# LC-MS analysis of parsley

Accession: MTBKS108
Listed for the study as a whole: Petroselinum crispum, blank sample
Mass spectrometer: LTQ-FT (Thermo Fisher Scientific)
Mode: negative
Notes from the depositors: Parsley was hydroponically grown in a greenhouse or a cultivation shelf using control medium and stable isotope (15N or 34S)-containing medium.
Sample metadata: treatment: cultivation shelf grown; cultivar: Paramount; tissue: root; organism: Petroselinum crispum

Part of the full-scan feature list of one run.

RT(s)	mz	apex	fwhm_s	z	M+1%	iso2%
2469	1157.3962	1.4e4	16	1	70	-
2469	1051.3537	1.4e4	11	1	74	-
2471	596.1835	4.2e4	14	1	26	-
2471	667.2092	3.1e4	14	1	33	-
2471	629.2090	3.0e4	21	1	30	-
2471	569.1648	2.7e4	14	1	27	32
2471	973.2834	1.9e4	14	1	46	22
2471	905.2634	1.8e4	12	1	34	-
2471	487.0916	1.7e4	25	-	-	-
2473	886.2996	3.2e4	12	1	43	-
2473	923.3773	2.4e4	12	1	52	-
2473	457.1354	1.5e4	14	-	-	-
2476	389.1819	3.0e4	16	1	17	-
2476	1167.3646	3.0e4	12	1	53	-
2476	724.2097	2.2e4	16	1	41	-
2476	761.2881	1.9e4	12	1	38	-
2476	515.1776	1.5e4	12	-	-	-
2478	815.2618	5.4e4	14	1	40	-
2478	1005.2747	2.2e4	14	1	55	-
2478	477.1073	1.7e4	24	-	-	-
2478	711.2145	1.5e4	14	-	-	-
2478	1099.3143	1.3e4	16	1	77	-
2480	597.1462	5.8e4	23	1	27	-
2480	491.1771	5.0e4	18	1	19	-
2480	837.3407	4.2e4	11	1	41	-
2480	835.3257	2.0e4	16	1	40	-
2483	861.2673	7.1e4	13	1	48	20
2483	773.2147	5.9e4	16	1	36	9
2483	833.3084	4.5e4	11	1	43	-
2483	805.2925	4.0e4	11	1	42	-
2483	603.1569	3.0e4	25	-	-	-
2483	465.2344	1.8e4	16	-	-	-
2483	747.3086	1.5e4	13	1	37	-
2483	652.2609	1.4e4	18	1	45	-
2483	727.2094	1.2e4	16	-	-	-
2485	461.2031	2.8e4	15	1	20	-
2485	567.2085	1.5e4	16	-	-	-
2487	743.2769	4.7e4	15	-	-	-
2487	609.1459	2.0e4	17	1	37	-
2487	518.1670	1.6e4	27	-	-	-
2487	590.2456	1.3e4	13	-	-	-
2489	623.1830	2.1e4	17	1	33	29
2489	785.2510	2.0e4	24	1	42	-
2489	933.2674	2.0e4	15	1	51	-
2489	463.2187	1.7e4	22	-	-	-
2489	525.1383	1.3e4	15	-	-	-
2491	552.1571	5.1e4	15	1	24	-
2491	575.2711	3.4e4	15	1	26	-
2491	618.2038	2.6e4	15	1	25	-
2491	513.1615	2.2e4	15	1	25	-
2491	643.2604	2.1e4	13	1	27	-
2491	961.3558	2.0e4	13	1	55	-
2491	587.1617	1.7e4	19	-	-	-
2491	979.3317	1.7e4	11	1	43	-
2491	745.2930	1.6e4	19	1	38	-
2493	575.2348	3.1e4	13	1	28	-
2495	479.1559	5.5e4	17	1	23	-
2495	353.0513	5.2e4	33	1	16	-
2495	471.1872	4.4e4	22	1	27	-
2495	761.2298	3.7e4	17	1	33	-
2495	643.0973	2.5e4	19	1	27	-
2495	819.2717	1.6e4	31	-	-	-
2495	608.1986	1.4e4	15	-	-	-
2497	563.1407	3.9e4	24	1	27	-
2497	753.2611	2.4e4	15	1	33	-
2497	775.2664	1.4e4	13	1	43	29
2500	705.2035	4.2e4	13	1	32	-
2500	549.1254	1.9e4	31	1	33	-
2502	447.1508	6.5e4	19	1	23	-
2502	423.1296	3.2e4	15	1	17	-
2502	699.2501	2.9e4	15	1	38	-
2502	403.1611	2.1e4	17	1	15	-
2504	503.1772	3.8e4	18	1	30	-
2504	749.2297	2.8e4	13	1	33	-
2504	420.1953	1.8e4	9	-	-	-
2504	938.4478	1.5e4	11	-	-	-
2506	1099.3314	4.8e4	24	1	51	19
2506	841.3133	3.2e4	13	1	47	-
2506	585.1461	1.6e4	16	1	35	-
2506	525.2191	1.3e4	14	-	-	-
2508	585.1824	3.6e4	20	1	28	-
2508	877.3708	1.3e4	14	1	47	-
2511	651.1926	2.7e4	18	1	33	-
2511	634.2715	1.9e4	16	1	31	-
2511	549.1828	1.7e4	18	-	-	-
2511	595.1878	1.7e4	16	1	24	-
2511	1199.4064	1.5e4	18	1	75	23
2513	373.1867	5.3e4	20	1	22	-
2513	1015.3677	2.4e4	13	1	59	-
2513	737.2300	2.2e4	20	1	48	-
2513	879.3869	1.7e4	18	1	35	-
2513	542.1881	1.3e4	18	-	-	-
2515	613.2138	2.4e4	18	1	37	-
2515	923.2832	2.0e4	13	1	42	-
2515	546.2196	1.8e4	20	1	25	-
2515	605.1725	1.8e4	22	1	38	-
2515	949.3565	1.7e4	14	1	32	-
2515	399.1296	1.6e4	20	-	-	-
2515	861.2830	1.3e4	16	1	38	-
2515	847.2313	1.3e4	14	1	42	-
2517	939.3149	2.6e4	16	1	52	-
2517	495.1507	2.4e4	20	1	27	-
2517	953.3663	1.9e4	16	1	52	-
2517	889.3347	1.9e4	16	1	39	-
2517	480.1724	1.7e4	23	-	-	-
2517	515.1404	1.5e4	16	-	-	-
2522	545.1514	5.8e4	25	1	27	-
2522	500.1775	2.1e4	16	1	36	-
2524	607.1670	2.0e4	36	1	34	-
2524	583.2244	2.0e4	45	1	30	-
2524	741.3549	1.4e4	16	1	33	-
2529	733.2914	2.3e4	11	1	31	-
2529	625.3071	2.3e4	14	1	30	-
2529	409.1253	1.5e4	18	-	-	-
2531	653.1356	1.7e4	16	1	33	-
2531	841.2041	1.7e4	16	1	50	-
2533	593.2086	5.2e4	23	1	23	-
2533	501.1615	2.5e4	16	1	19	-
2533	665.2195	2.3e4	21	1	34	-
2533	589.1198	1.7e4	14	1	27	-
2533	387.1296	1.6e4	18	1	18	-
2533	593.2814	1.4e4	25	-	-	-
2533	1117.3776	1.3e4	16	1	53	-
2536	479.2134	3.9e4	18	1	23	-
2536	441.1765	1.2e4	14	-	-	-
2538	421.0811	3.1e4	23	1	13	-
2538	641.2085	2.4e4	33	1	29	-
2538	619.1879	1.2e4	18	-	-	-
2540	585.1823	4.1e4	16	1	29	-
2540	695.2191	3.4e4	18	1	36	-
2540	575.2347	2.0e4	14	1	26	-
2540	599.1980	1.6e4	16	1	30	-
2540	727.2444	1.3e4	18	1	41	-
2540	741.2605	1.2e4	18	1	36	-
2545	987.2789	2.5e4	13	1	64	-
2545	556.1308	1.4e4	20	1	33	-
2545	331.0821	1.3e4	16	-	-	-
2547	959.3771	5.2e4	13	1	48	19
2547	528.2299	4.0e4	16	1	22	-
2547	594.2768	3.4e4	16	1	22	-
2547	622.1774	2.5e4	20	1	33	-
2547	955.3457	1.9e4	18	1	46	-
2547	599.2557	1.7e4	16	-	-	-
2547	1045.3410	1.7e4	18	1	60	37
2547	501.2110	1.6e4	13	-	-	-
2549	551.1773	3.7e4	20	1	30	-
2549	433.1175	1.3e4	20	-	-	-
2549	1177.3633	1.3e4	11	-	-	-
2551	461.2029	3.4e4	31	1	19	-
2551	683.2191	3.1e4	13	1	35	9
2551	482.2872	2.7e4	13	-	-	-
2551	851.3561	1.9e4	13	1	39	-
2551	524.1988	1.7e4	29	1	21	-
2551	879.2564	1.2e4	13	1	46	-
2554	477.1073	4.7e4	24	1	20	-
2554	637.1775	2.8e4	22	1	32	-
2554	547.2400	1.7e4	15	-	-	-
2554	893.2720	1.6e4	15	-	-	-
2554	590.2456	1.3e4	36	-	-	-
2556	795.1990	5.1e4	20	1	39	-
2556	421.2079	2.2e4	13	1	13	-
2556	591.2659	1.4e4	32	1	28	-
2558	419.1923	1.8e4	15	-	-	-
2558	703.2246	1.6e4	32	-	-	-
2558	1111.3161	1.3e4	11	1	53	-
2560	431.1744	2.8e4	13	1	30	-
2560	705.2514	2.0e4	15	1	41	-
2560	547.2037	1.6e4	18	1	30	22
2560	897.1944	1.4e4	13	1	32	-
2560	847.3247	1.2e4	20	-	-	-
2562	535.1822	7.0e4	18	1	24	-
2562	549.1618	2.4e4	18	1	36	-
2562	579.2085	1.9e4	18	1	32	-
2565	693.2037	4.9e4	18	1	36	-
2565	729.2614	2.0e4	14	1	34	-
2565	975.3006	1.6e4	9	1	28	-
2567	579.1360	1.9e4	14	1	31	-
2567	545.1884	1.6e4	19	-	-	-
2569	905.3102	6.7e4	12	1	48	13
2569	489.1617	2.9e4	17	1	18	-
2569	535.1673	2.6e4	17	1	31	-
2569	951.3715	2.0e4	14	1	48	-
2569	849.2842	1.6e4	17	1	40	-
2569	1055.3825	1.3e4	12	1	55	-
2572	1027.4066	2.5e4	17	1	54	-
2572	723.2513	2.1e4	19	1	38	-
2572	1007.2919	1.6e4	12	1	58	-
2574	625.3084	6.6e4	12	1	33	-
2574	341.1243	3.8e4	21	1	22	-
2574	861.3201	3.5e4	17	1	41	10
2574	1209.3758	3.2e4	12	1	43	-
2574	1127.6527	1.7e4	26	-	-	-
2574	945.3419	1.3e4	12	1	76	-
2577	515.1777	5.6e4	14	1	22	-
2577	653.2093	4.6e4	19	1	31	-
2577	1168.4281	3.8e4	14	1	63	22
2577	555.1644	3.6e4	21	1	25	29
2577	561.1831	2.5e4	19	1	33	-
2577	113.0404	1.7e4	19	-	-	-
2577	1075.3628	1.6e4	19	1	53	-
